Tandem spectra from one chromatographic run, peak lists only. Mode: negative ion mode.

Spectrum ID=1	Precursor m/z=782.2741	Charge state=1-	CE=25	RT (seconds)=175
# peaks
- 652.260=1707
- 608.267=2290
- 525.896=1527
- 371.324=1454
- 335.658=1608
- 201.256=1263
- 189.928=1396
- 174.954=10000
- 168.925=1368
- 146.960=1469
- 112.984=6035
- 90.072=1432
$$$$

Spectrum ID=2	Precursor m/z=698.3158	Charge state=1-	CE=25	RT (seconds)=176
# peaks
- 174.954=10000
- 146.959=2057
- 118.965=221
$$$$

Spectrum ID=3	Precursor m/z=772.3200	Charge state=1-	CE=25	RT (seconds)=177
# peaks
- 669.522=175
- 347.689=175
- 340.712=157
- 285.297=140
- 248.959=605
- 248.898=1005
- 180.971=895
- 180.910=272
- 154.189=161
- 112.984=10000
$$$$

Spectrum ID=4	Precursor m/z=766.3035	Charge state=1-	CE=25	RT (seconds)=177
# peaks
- 726.988=132
- 549.209=142
- 242.941=1022
- 174.954=10000
- 174.929=177
- 146.959=732
- 144.885=136
$$$$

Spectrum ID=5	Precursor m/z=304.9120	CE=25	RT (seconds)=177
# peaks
- 304.910=377
- 229.876=246
- 174.954=10000
- 158.976=356
- 151.103=176
- 146.959=1794
- 130.835=155
$$$$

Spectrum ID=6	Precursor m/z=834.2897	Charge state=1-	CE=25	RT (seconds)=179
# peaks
- 549.211=410
- 242.942=3782
- 226.887=649
- 226.861=635
- 200.825=280
- 176.801=276
- 174.954=10000
- 146.959=600
$$$$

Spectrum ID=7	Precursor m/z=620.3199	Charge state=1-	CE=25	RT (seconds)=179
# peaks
- 370.192=535
- 322.220=480
- 266.778=543
- 255.069=490
- 144.972=468
- 96.958=10000
- 76.972=462
$$$$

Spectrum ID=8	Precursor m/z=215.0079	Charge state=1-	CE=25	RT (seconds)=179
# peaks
- 215.127=68
- 215.057=102
- 215.047=56
- 215.008=10000
$$$$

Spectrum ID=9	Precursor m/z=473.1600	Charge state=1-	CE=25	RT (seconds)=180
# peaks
- 473.160=2874
- 429.174=10000
- 421.684=1658
- 387.772=1388
- 327.229=2020
- 230.940=1692
- 174.954=1549
- 154.978=1909
- 144.892=1654
- 103.919=3430
- 89.062=1396
$$$$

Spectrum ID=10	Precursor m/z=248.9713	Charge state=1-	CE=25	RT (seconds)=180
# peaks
- 248.971=10000
- 180.910=1304
- 136.908=92
- 112.984=2023
$$$$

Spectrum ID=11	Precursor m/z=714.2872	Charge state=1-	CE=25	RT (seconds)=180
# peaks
- 654.263=2571
- 609.272=1919
- 608.264=7500
- 564.273=3694
- 459.082=1573
- 447.960=1782
- 354.895=1559
- 342.004=1779
- 228.998=2551
- 190.925=4531
- 178.034=1819
- 168.035=1855
- 146.937=10000
- 124.897=1584
- 119.104=1638
- 110.936=1554
- 105.054=1691
- 102.947=3752
- 96.950=1671
$$$$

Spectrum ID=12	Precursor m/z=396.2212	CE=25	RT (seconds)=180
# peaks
- 396.224=3628
- 328.235=10000
- 290.903=2546
- 284.245=6577
- 144.886=2568
- 105.119=2695
- 103.866=2428
$$$$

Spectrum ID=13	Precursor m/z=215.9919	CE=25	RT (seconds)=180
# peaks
- 215.991=10000
- 144.007=241
$$$$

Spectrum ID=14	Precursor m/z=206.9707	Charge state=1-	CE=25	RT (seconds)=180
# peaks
- 206.971=4402
- 164.894=103
- 162.981=10000
- 161.043=278
- 121.027=128
- 118.991=1489
- 75.001=106
$$$$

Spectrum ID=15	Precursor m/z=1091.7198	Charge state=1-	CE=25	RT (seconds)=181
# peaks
- 568.364=606
- 545.004=305
- 508.337=10000
- 354.191=334
- 283.262=4353
- 230.744=349
- 224.067=257
- 110.931=332
- 97.995=285
$$$$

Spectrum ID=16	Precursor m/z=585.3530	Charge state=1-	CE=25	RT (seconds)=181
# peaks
- 402.150=2510
- 301.538=3059
- 288.549=2495
- 277.121=10000
- 229.645=2329
- 229.619=2993
- 162.414=2161
- 110.920=2632
- 97.571=2222
- 83.139=2151
$$$$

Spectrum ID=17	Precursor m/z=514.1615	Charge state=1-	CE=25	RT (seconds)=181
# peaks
- 468.185=5000
- 317.291=3286
- 272.969=7261
- 240.978=6611
- 185.950=4282
- 184.948=9731
- 144.920=3394
- 115.919=9019
- 99.924=10000
$$$$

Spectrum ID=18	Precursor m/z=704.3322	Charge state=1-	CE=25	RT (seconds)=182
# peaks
- 508.337=224
- 347.820=143
- 283.262=193
- 255.231=291
- 226.977=471
- 199.215=170
- 180.971=775
- 165.126=489
- 112.984=10000
$$$$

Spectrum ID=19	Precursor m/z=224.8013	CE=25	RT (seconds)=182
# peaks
- 224.802=10000
- 126.903=606
$$$$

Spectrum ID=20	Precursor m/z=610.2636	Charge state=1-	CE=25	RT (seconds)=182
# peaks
- 564.258=10000
- 518.251=808
- 447.182=659
- 403.192=884
- 297.999=4307
- 279.989=1158
- 223.961=589
- 196.036=720
- 164.926=531
- 156.201=304
- 110.930=271
- 78.958=314
$$$$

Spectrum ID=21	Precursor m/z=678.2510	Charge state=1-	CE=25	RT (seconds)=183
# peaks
- 632.246=1208
- 564.258=10000
- 522.327=134
- 518.254=566
- 447.180=286
- 428.267=179
- 422.359=142
- 413.220=1779
- 403.186=179
- 365.987=745
- 325.994=2764
- 304.934=1041
- 297.998=1472
- 288.720=146
- 279.987=549
- 236.946=561
- 229.817=138
- 223.964=179
- 196.036=355
- 174.953=512
- 146.960=123
$$$$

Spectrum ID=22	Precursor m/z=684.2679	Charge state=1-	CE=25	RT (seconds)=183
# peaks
- 638.203=400
- 624.305=269
- 616.271=207
- 548.290=2220
- 502.282=253
- 480.306=10000
- 371.942=639
- 353.932=300
- 351.250=171
- 332.823=144
- 283.262=3889
- 264.023=320
- 227.050=424
- 196.037=611
- 115.039=193
- 112.984=1194
$$$$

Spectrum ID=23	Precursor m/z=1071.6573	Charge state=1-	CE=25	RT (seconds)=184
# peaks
- 968.324=392
- 681.719=362
- 548.293=1339
- 480.380=630
- 480.306=10000
- 392.962=387
- 292.833=401
- 283.261=4265
- 214.046=452
- 193.815=359
- 175.791=315
$$$$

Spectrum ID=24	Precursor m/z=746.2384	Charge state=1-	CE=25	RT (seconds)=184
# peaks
- 678.242=1182
- 632.248=3892
- 564.259=10000
- 413.220=2090
- 409.479=489
- 372.920=2147
- 365.980=781
- 325.993=2449
- 304.933=3708
- 297.996=974
- 279.988=615
- 275.081=428
- 236.946=1655
- 230.149=688
- 227.988=432
- 205.946=432
- 190.001=580
- 174.954=1691
$$$$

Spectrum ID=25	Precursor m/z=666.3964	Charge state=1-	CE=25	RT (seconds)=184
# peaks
- 606.374=3643
- 508.339=1630
- 344.714=417
- 308.850=465
- 283.262=3562
- 277.027=599
- 137.114=429
- 115.038=10000
- 110.925=566
$$$$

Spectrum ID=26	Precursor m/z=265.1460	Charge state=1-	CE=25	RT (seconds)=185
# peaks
- 265.146=10000
- 96.958=581
$$$$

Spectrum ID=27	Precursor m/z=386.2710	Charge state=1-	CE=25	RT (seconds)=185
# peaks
- 386.271=10000
- 338.266=1532
- 294.279=507
- 229.875=478
- 148.042=2362
$$$$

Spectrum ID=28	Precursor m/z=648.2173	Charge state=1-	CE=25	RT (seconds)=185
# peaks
- 580.231=10000
- 536.238=5244
- 510.809=1009
- 413.807=1042
- 285.977=2834
- 283.265=1044
- 282.833=1121
- 259.745=1071
- 226.745=2856
- 112.913=964
$$$$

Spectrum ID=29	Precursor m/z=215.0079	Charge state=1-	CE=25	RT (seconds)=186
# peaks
- 215.127=72
- 215.057=66
- 215.008=10000
- 214.969=55
- 214.959=68
$$$$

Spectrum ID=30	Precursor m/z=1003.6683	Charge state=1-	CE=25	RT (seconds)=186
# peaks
- 480.388=187
- 480.306=10000
- 283.262=8081
- 283.226=277
- 227.248=427
- 214.047=218
- 196.036=427
$$$$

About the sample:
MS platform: Thermo Q Exactive Plus Orbitrap
Run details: method: negative mode, reversed phase C18; run type: pooled QC; chromatography: Reversed phase; ACQUITY UPLC CSH C18 (100 x 2.1mm,1.7um); material: Liver
Project: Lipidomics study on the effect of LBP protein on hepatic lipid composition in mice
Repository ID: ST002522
